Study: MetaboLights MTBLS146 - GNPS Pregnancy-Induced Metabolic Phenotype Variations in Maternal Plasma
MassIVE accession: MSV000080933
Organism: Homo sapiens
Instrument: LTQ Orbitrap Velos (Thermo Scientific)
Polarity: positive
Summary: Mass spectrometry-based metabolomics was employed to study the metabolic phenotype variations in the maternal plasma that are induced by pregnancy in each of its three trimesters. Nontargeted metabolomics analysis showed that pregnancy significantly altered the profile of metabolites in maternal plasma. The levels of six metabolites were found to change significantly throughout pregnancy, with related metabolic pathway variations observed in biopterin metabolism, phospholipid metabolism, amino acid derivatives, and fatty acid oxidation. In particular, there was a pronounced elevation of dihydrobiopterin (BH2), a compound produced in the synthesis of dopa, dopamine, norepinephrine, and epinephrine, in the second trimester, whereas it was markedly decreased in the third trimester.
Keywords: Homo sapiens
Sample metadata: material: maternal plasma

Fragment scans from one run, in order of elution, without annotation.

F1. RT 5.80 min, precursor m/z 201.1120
mz	RA (%)
88.1212	3
101.0968	4
111.0551	29
129.0590	97
147.0986	6
153.1052	2
155.0036	5
157.0193	6
165.0701	3
169.0113	4
173.0632	3
183.0754	100

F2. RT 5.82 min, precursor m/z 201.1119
mz	RA (%)
88.1205	3
101.1257	4
111.0838	28
129.0823	96
147.0932	7
154.9520	4
157.0015	6
165.0799	3
169.0270	4
173.0300	3
183.1019	100

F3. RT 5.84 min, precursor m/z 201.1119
mz	RA (%)
88.1138	3
101.1192	5
111.0972	30
129.0841	91
147.0926	6
155.0490	4
157.0020	5
165.1104	3
169.0245	5
173.1069	3
183.1255	100

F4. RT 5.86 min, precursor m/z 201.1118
mz	RA (%)
101.1245	5
111.0782	30
129.0666	95
147.0680	7
153.1904	2
154.9780	4
157.0228	5
165.1438	3
169.0275	4
173.1515	3
183.1094	100

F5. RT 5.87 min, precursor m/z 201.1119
mz	RA (%)
101.1242	4
111.1299	27
129.0995	97
147.0984	7
153.1700	2
155.1165	4
156.9991	5
165.1326	3
169.0466	6
173.0822	3
183.1092	100

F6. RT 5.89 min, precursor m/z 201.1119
mz	RA (%)
101.1384	4
111.1152	30
129.0825	95
147.0964	8
155.0540	4
157.0120	6
165.1105	2
169.0277	6
173.0856	3
183.1140	100

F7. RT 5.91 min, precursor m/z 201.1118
mz	RA (%)
88.1040	3
101.0951	4
111.0807	26
129.0562	92
147.0930	7
155.0700	4
156.9629	5
165.0755	2
168.9968	5
173.0591	3
183.0860	100

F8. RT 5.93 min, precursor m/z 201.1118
mz	RA (%)
101.1347	4
111.1161	29
129.1170	96
147.0926	8
153.1857	2
155.0415	4
157.0295	5
159.2006	2
165.1851	3
169.0372	6
173.1018	3
183.1195	100

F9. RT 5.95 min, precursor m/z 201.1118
mz	RA (%)
101.1064	5
111.0858	30
129.0683	94
147.0406	7
153.1659	2
155.0136	4
156.9924	5
165.1873	3
169.0688	5
173.1259	2
183.0928	100

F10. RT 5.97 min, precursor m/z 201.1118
mz	RA (%)
101.1360	4
111.0979	29
129.0745	95
147.0924	7
153.0880	2
154.9771	4
157.0232	5
165.1275	4
169.0359	6
173.0630	3
183.1063	100

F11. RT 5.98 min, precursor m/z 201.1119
mz	RA (%)
111.1072	29
129.0832	94
147.0724	7
153.1118	2
155.0331	4
157.0147	6
165.1669	4
169.0529	7
173.0714	3
183.1159	100

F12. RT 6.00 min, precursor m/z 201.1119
mz	RA (%)
101.0967	4
111.0652	29
129.0425	91
147.0750	6
154.9866	4
156.9679	5
165.0847	3
168.9633	8
173.1117	3
183.0596	100

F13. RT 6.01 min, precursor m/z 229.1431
mz	RA (%)
111.1288	7
129.1013	33
141.1553	4
142.1130	5
147.0565	40
183.0748	3
193.1198	12
197.0789	3
201.1069	2
211.1525	100

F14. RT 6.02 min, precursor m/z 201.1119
mz	RA (%)
111.1208	30
129.1039	96
147.0678	8
155.0889	4
157.0409	5
159.1595	2
165.1884	4
169.0542	7
173.1282	3
183.1430	100

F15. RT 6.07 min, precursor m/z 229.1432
mz	RA (%)
111.0859	7
129.1007	32
141.1424	5
142.1151	5
147.0902	40
183.0206	3
193.1456	13
197.0977	2
211.1497	100
211.8872	2

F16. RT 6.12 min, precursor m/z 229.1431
mz	RA (%)
88.1195	4
101.1089	3
111.0948	6
129.1022	33
141.1474	4
142.1085	5
147.0717	39
183.0408	2
185.0956	2
193.1164	12
197.0980	2
201.0618	2
211.1410	100

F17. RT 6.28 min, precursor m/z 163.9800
mz	RA (%)
107.1361	2
117.9944	22
118.9888	11
120.0041	5
121.0852	4
131.9569	100
133.0390	4
133.9674	55
135.0661	9
136.0152	5
145.1113	4
145.9540	42
147.0412	6
149.8794	2

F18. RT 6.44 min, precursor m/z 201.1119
mz	RA (%)
101.0878	4
111.0940	26
129.1015	95
147.0621	6
155.0139	4
156.9909	6
159.0609	2
165.1410	2
169.0364	9
173.0812	4
183.1153	100

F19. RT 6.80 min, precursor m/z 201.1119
mz	RA (%)
111.1093	27
129.1031	98
147.0975	7
155.0518	5
157.0196	6
165.1329	2
169.0157	9
173.0696	3
183.1321	100

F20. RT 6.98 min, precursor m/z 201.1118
mz	RA (%)
88.0651	2
101.1122	4
111.0985	29
129.1006	95
147.0835	7
153.1489	2
155.0244	3
156.9952	5
159.1178	2
165.1502	3
169.0203	8
173.1600	3
183.1346	100

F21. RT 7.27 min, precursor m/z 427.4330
mz	RA (%)
357.4091	6
394.8247	14
395.7090	100
413.4049	7

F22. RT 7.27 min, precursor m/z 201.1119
mz	RA (%)
111.1487	26
129.1030	96
147.1364	7
153.0927	2
155.1001	4
157.0564	5
165.1483	3
169.0516	7
173.0901	2
183.1351	100

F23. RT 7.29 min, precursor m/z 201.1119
mz	RA (%)
101.1343	4
111.1040	28
129.1105	97
147.0842	6
155.0365	4
157.0243	6
165.1035	2
169.0853	8
173.1335	3
183.1523	100

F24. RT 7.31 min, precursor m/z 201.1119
mz	RA (%)
88.1222	3
101.1363	4
111.1227	30
129.0882	100
147.0723	7
153.0974	3
155.0133	4
156.9811	5
165.1108	3
169.0105	7
173.0908	3
183.1342	100

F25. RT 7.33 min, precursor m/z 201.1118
mz	RA (%)
88.0839	2
111.0853	27
129.0915	96
147.0911	6
155.0314	4
156.9956	6
165.1304	3
169.0155	7
173.1030	2
183.0928	100

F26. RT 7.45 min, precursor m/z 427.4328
mz	RA (%)
395.3928	100
396.0190	89
413.4356	10

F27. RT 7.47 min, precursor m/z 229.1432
mz	RA (%)
101.1286	3
111.0992	6
129.1036	35
141.1409	5
147.0904	40
183.1692	2
193.1368	13
197.1741	2
211.1645	100
211.8653	3

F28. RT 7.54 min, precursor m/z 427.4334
mz	RA (%)
338.7494	3
339.7553	100
395.4268	81
396.1401	36
413.4226	10

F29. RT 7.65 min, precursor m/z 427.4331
mz	RA (%)
339.6814	99
357.4329	8
394.8148	17
395.7339	100
413.4432	9

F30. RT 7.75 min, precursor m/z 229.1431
mz	RA (%)
83.1153	5
88.1246	4
111.1160	6
129.1021	32
141.1276	4
147.0761	38
185.0539	2
187.1474	2
193.1127	10
197.0417	4
201.1483	2
211.1472	100

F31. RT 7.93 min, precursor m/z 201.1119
mz	RA (%)
101.0950	4
111.0776	25
129.0708	92
147.0726	6
155.0494	5
156.9940	7
165.1001	3
169.0169	10
171.1134	2
173.1163	4
183.0943	100

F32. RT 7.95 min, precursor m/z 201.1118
mz	RA (%)
101.0946	4
111.0939	27
129.0650	91
145.0969	2
147.0580	7
153.1666	2
155.0276	4
156.9825	6
169.0139	9
173.0958	3
183.0866	100

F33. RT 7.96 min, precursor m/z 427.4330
mz	RA (%)
338.8881	3
339.7750	100
395.4817	90
396.1869	29
413.4265	10

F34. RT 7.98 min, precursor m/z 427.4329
mz	RA (%)
339.7072	93
357.4434	8
395.6953	100
413.4178	9

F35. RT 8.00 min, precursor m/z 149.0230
mz	RA (%)
107.0929	12
117.0057	22
119.0372	6
121.0515	100
131.0495	14
135.0858	3

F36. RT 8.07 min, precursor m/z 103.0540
mz	RA (%)
56.0726	4
70.9937	10
72.0937	2
73.0532	2
84.0557	10
85.0583	100
86.0271	4

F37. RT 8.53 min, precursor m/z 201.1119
mz	RA (%)
88.1087	3
101.0951	4
111.0775	27
129.0521	86
147.0465	8
153.1152	3
155.0363	13
157.0110	6
165.0687	3
169.0072	7
171.0149	8
173.1287	6
183.0902	100

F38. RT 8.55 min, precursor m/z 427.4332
mz	RA (%)
338.8152	3
339.7372	100
357.4150	8
395.2834	59
395.9805	58

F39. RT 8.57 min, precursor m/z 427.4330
mz	RA (%)
339.7345	100
395.4258	80
396.1358	35
413.3997	9

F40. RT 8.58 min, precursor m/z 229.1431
mz	RA (%)
88.1232	4
101.1355	3
111.1353	6
129.1034	35
141.1491	6
147.0653	41
165.0340	2
183.1458	3
185.0689	4
187.2376	2
193.1025	13
197.0685	4
199.0481	4
201.1605	2
211.1191	100

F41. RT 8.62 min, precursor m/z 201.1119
mz	RA (%)
88.1009	3
111.0691	29
129.0778	97
147.0947	7
153.1045	4
155.0489	17
157.0239	8
159.1001	2
165.0947	3
169.0267	8
170.9952	8
173.1385	8
183.1049	100
186.1279	3

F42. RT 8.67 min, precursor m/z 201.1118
mz	RA (%)
88.1078	4
111.0937	26
129.0429	91
147.0201	6
153.0927	2
155.0214	12
157.0042	7
169.0159	9
171.0224	7
173.0829	6
183.0693	100
186.1006	2

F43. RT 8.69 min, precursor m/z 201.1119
mz	RA (%)
101.1107	4
111.0861	29
129.0512	89
147.0150	6
153.1613	2
155.0536	13
157.0148	9
165.0802	3
168.9917	7
170.9898	9
173.0966	7
183.1074	100
184.0523	3
186.1124	3

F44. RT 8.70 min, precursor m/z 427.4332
mz	RA (%)
339.7569	100
395.4164	83
396.1265	34
413.5094	9

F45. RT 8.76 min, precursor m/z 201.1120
mz	RA (%)
101.1357	4
111.0909	27
129.0865	86
147.0950	6
153.1115	2
155.0287	8
157.0001	6
169.1085	7
171.0006	4
173.1798	3
183.1144	100
184.1034	3
186.1755	2

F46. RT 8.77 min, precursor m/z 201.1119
mz	RA (%)
101.0981	4
111.0849	29
129.0776	89
147.0873	7
155.0750	10
157.0088	8
159.1525	2
165.1306	3
169.0248	9
171.0466	5
173.0869	5
183.1268	100
184.0830	3
186.1088	4

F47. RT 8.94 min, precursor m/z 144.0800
mz	RA (%)
71.0977	4
85.9897	4
87.0882	3
98.1198	31
99.1231	11
100.0323	10
100.9716	11
111.1476	22
112.0832	64
113.0478	13
115.1088	3
116.1364	42
117.1168	100
118.0847	10
126.1236	27
127.0244	63
128.1109	5
129.1475	8

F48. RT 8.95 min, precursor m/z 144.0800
mz	RA (%)
58.0806	7
60.0639	3
87.0950	14
98.0626	31
100.0364	15
101.0379	60
101.9659	4
105.1061	15
112.1308	100
112.9355	5
116.0940	32
118.1368	26
126.1707	81
129.0097	8
141.0789	11

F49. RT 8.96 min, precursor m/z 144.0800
mz	RA (%)
84.0655	19
88.0929	2
91.0271	3
99.0318	6
100.0849	3
101.0540	22
102.1056	7
107.9765	3
112.1337	19
112.9825	4
115.1145	16
116.1070	31
117.1533	100
127.1446	54

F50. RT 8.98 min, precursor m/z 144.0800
mz	RA (%)
80.9073	3
84.1194	31
85.0742	18
88.0628	20
91.0646	5
98.1133	21
99.0140	27
101.1021	27
103.0971	6
109.0026	6
111.0675	12
112.0885	79
112.9856	6
116.1091	18
117.1374	100
126.1333	27
127.0380	96
140.0788	8

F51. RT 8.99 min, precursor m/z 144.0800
mz	RA (%)
70.0676	4
99.0541	17
101.0522	28
112.1534	30
113.8935	3
114.9264	8
116.0165	3
117.1544	100

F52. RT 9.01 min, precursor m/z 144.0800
mz	RA (%)
57.9211	4
88.0627	4
99.1132	29
100.0591	20
100.9560	27
112.1145	62
112.9854	15
115.0439	8
116.1501	27
117.0560	100
118.0886	11
126.1359	13
127.0603	71
128.9261	8

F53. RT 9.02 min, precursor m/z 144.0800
mz	RA (%)
99.1166	67
101.1378	34
103.1401	13
112.0750	77
115.0117	12
117.1412	35
127.1483	100
129.0858	14

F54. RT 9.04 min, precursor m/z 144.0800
mz	RA (%)
83.0145	3
84.0864	25
85.0303	3
88.1170	3
100.1149	16
101.0733	47
102.1268	19
103.0451	6
111.1029	7
113.1227	5
115.0500	9
116.0719	9
117.1279	46
118.0823	2
127.0398	100
129.1323	6

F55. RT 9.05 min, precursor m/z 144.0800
mz	RA (%)
72.0828	2
84.1189	55
85.0290	7
86.1209	6
98.1101	36
100.0381	15
100.9836	50
102.0565	10
109.1398	5
111.1029	12
113.0589	10
114.1359	6
115.0771	14
116.1247	41
117.1189	23
126.1532	50
127.0688	100

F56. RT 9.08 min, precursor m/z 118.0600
mz	RA (%)
86.0445	3
86.9478	11
88.1149	6
88.9886	100
90.0870	3
91.0897	13
103.0665	2
105.0327	4

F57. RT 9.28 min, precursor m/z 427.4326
mz	RA (%)
338.9294	4
339.6894	100
357.4341	7
395.3272	78
395.9678	84
413.3801	9

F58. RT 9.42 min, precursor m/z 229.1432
mz	RA (%)
83.1188	5
111.1175	5
129.1006	32
141.1120	4
147.1010	39
183.0922	3
185.0847	3
186.1108	3
187.2020	4
193.1265	11
197.0924	7
199.0589	2
201.0510	17
211.1558	100
212.0795	3
213.1540	2

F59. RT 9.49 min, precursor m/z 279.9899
mz	RA (%)
105.0994	39
134.0829	4
162.1040	23
190.0156	16
192.0199	26
201.1106	3
206.0092	24
208.0509	4
234.0591	9
236.0491	100
252.0874	8
262.0811	91

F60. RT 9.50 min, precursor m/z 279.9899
mz	RA (%)
105.0616	40
134.0559	4
162.0710	25
189.9932	16
191.9866	29
201.0356	4
205.2625	2
205.9782	24
207.9928	3
234.0437	9
236.0251	100
252.0142	9
261.9874	94

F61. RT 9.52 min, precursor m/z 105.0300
mz	RA (%)
63.0342	2
75.0661	5
76.1059	2
77.0175	100
85.0889	2
86.1042	10
86.9933	20

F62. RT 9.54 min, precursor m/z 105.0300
mz	RA (%)
58.0713	12
63.0729	6
76.0267	4
77.0183	100
81.9561	2
86.9889	30

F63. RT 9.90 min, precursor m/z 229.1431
mz	RA (%)
129.1008	32
141.1189	5
147.1019	40
183.1934	4
185.0988	4
186.1579	3
187.2277	3
193.1571	13
197.1628	7
198.1143	2
199.1601	2
201.0764	4
211.1383	100
214.1748	3

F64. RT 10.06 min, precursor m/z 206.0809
mz	RA (%)
118.1306	4
130.1362	5
146.1216	3
160.1245	53
170.0931	3
173.9892	10
188.1051	100

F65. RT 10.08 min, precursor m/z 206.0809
mz	RA (%)
118.1210	5
130.1063	6
146.1212	4
160.1128	66
170.0687	4
173.9780	13
188.0606	100

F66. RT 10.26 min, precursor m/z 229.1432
mz	RA (%)
111.1282	7
129.1028	30
141.1520	4
147.0934	38
173.1464	2
183.1032	5
185.1111	4
186.1344	2
187.1949	6
193.1314	12
197.1056	9
199.1466	2
201.1081	3
202.0899	4
211.1519	100
212.1785	3

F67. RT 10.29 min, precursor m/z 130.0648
mz	RA (%)
74.0615	100
84.0731	39
85.0923	13
85.9839	10
86.9791	58
97.0123	3
98.0906	21
99.0486	5
100.0724	4
101.0581	3
110.1371	2
112.1449	19

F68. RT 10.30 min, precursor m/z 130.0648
mz	RA (%)
74.0815	100
84.0939	40
85.0919	10
86.9967	58
88.0732	5
97.1248	2
98.1105	15
101.0703	7
102.1178	23
103.0974	4
113.1450	11

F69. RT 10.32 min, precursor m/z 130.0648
mz	RA (%)
58.0697	7
84.0937	60
85.0938	28
86.1047	15
86.9869	100
98.1096	19
99.0805	11
100.0641	4
101.1229	5
102.1226	31
103.0715	16
113.0957	22

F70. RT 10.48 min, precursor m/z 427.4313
mz	RA (%)
357.4356	3
394.9695	16
395.6633	100
413.4155	5

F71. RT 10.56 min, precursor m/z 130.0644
mz	RA (%)
74.0600	49
84.0356	70
85.0968	9
86.1164	21
86.9886	100
97.0809	4
98.9971	3
103.0772	9
111.1449	6

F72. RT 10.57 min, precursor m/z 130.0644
mz	RA (%)
83.0230	3
86.0959	24
87.1096	100
98.1141	32
101.0405	3
103.0724	9
112.0802	64
113.1411	80
121.1520	4

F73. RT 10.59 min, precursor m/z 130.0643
mz	RA (%)
58.0347	9
69.0975	3
70.0624	9
74.0658	52
81.9903	4
84.0804	68
85.0710	13
86.0551	25
87.0715	100
91.0808	5
95.0784	3
99.1139	22
100.0447	3
101.0251	3
103.0070	7
113.0395	31
114.0795	4

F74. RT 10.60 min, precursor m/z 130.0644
mz	RA (%)
70.0812	6
84.0528	82
85.0718	11
87.0524	100
91.0663	4
95.0525	12
98.1315	17
99.1222	17
100.0672	14
100.9970	4
103.0006	5
112.1408	46
113.1205	7
121.1483	15
